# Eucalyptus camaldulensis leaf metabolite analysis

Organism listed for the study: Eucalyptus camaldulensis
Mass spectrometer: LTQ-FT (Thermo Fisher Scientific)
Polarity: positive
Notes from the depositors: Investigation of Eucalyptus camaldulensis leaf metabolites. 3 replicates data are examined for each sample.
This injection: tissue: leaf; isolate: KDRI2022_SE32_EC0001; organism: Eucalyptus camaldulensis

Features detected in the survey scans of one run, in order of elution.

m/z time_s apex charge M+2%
376.038 901 1.1e5 - -
584.244 905 1.1e5 2 -
300.165 906 8.1e5 1 2
300.159 906 2.0e5 1 7
300.163 906 1.2e5 1 13
587.244 906 1.1e5 - -
305.114 907 1.9e5 - -
305.118 907 1.1e5 1 17
443.178 907 1.0e5 2 -
587.253 909 8.4e5 1 4
300.166 909 7.4e5 1 2
305.121 909 6.3e5 1 3
582.297 909 4.0e5 1 4
655.240 909 1.3e5 1 4
306.124 909 1.1e5 1 -
302.112 909 1.0e5 2 -
649.223 909 1.0e5 1 -
565.271 909 9.0e4 1 -
376.038 913 1.1e5 - -
376.038 924 1.2e5 - -
235.181 955 1.0e5 1 -
376.038 959 1.3e5 - -
379.158 967 1.3e5 - -
235.181 967 9.9e4 - -
379.158 976 2.1e5 1 -
376.038 976 1.1e5 1 -
378.037 991 1.2e5 - -
668.111 1000 1.3e5 1 5
376.039 1000 1.2e5 1 107
376.040 1006 1.2e5 - -
378.037 1006 1.1e5 - -
376.038 1026 1.2e5 - -
382.171 1030 1.3e5 1 -
404.153 1030 7.9e4 1 -
376.038 1086 1.4e5 - -
376.038 1100 1.2e5 1 -
320.140 1104 1.1e5 1 -
315.184 1104 9.9e4 1 -
314.174 1105 1.7e5 1 -
319.129 1106 1.9e5 1 -
319.134 1106 1.3e5 1 10
612.276 1106 8.1e4 2 -
297.155 1106 7.8e4 1 -
314.181 1108 7.1e5 1 2
610.329 1108 2.6e5 1 4
315.185 1108 9.9e4 1 -
319.136 1109 7.8e5 1 2
615.284 1109 3.6e5 1 4
314.178 1109 1.0e5 - -
376.038 1110 1.2e5 - -
314.182 1112 3.9e5 1 -
320.140 1112 1.1e5 1 -
235.181 1120 8.3e4 - -
802.112 1124 1.1e5 1 8
657.070 1142 8.1e4 1 6
652.115 1142 7.9e4 1 -
376.038 1156 1.3e5 1 90
373.113 1193 1.3e5 1 -
376.038 1193 1.2e5 - -
378.035 1209 1.0e5 - -
376.038 1214 1.2e5 - -
376.038 1227 1.6e5 1 -
235.181 1229 8.5e4 1 -
376.038 1236 1.4e5 1 2
635.089 1236 1.0e5 1 -
652.115 1238 9.6e4 1 8
657.070 1246 7.8e4 - -
839.179 1249 9.1e4 1 -
205.094 1251 1.2e5 - -
205.097 1254 3.1e5 1 -
409.187 1254 1.7e5 1 -
205.096 1254 1.4e5 1 -
205.097 1255 2.7e5 1 -
989.175 1259 1.5e5 1 12
376.038 1270 1.1e5 - -
376.038 1279 1.4e5 1 2
235.181 1279 8.2e4 1 -
376.038 1299 1.5e5 1 90
235.181 1299 8.2e4 - -
810.416 1300 1.0e5 - -
467.189 1302 1.2e5 1 -
462.234 1302 9.8e4 1 -
465.195 1302 8.3e4 1 14
386.202 1305 1.3e5 1 -
391.158 1305 1.2e5 1 -
357.152 1307 8.6e4 1 -
376.038 1332 1.4e5 1 -
235.181 1334 9.8e4 - -
376.038 1339 1.4e5 - -
371.168 1340 2.0e5 1 -
366.212 1340 1.1e5 1 -
331.175 1340 9.7e4 1 -
235.181 1346 8.5e4 1 -
235.181 1360 8.1e4 - -
697.365 1366 1.2e5 1 8
371.168 1367 3.3e5 1 3
366.212 1367 1.4e5 1 -
743.204 1369 2.1e5 1 7
355.104 1372 8.7e5 1 2
355.094 1373 2.5e5 1 -
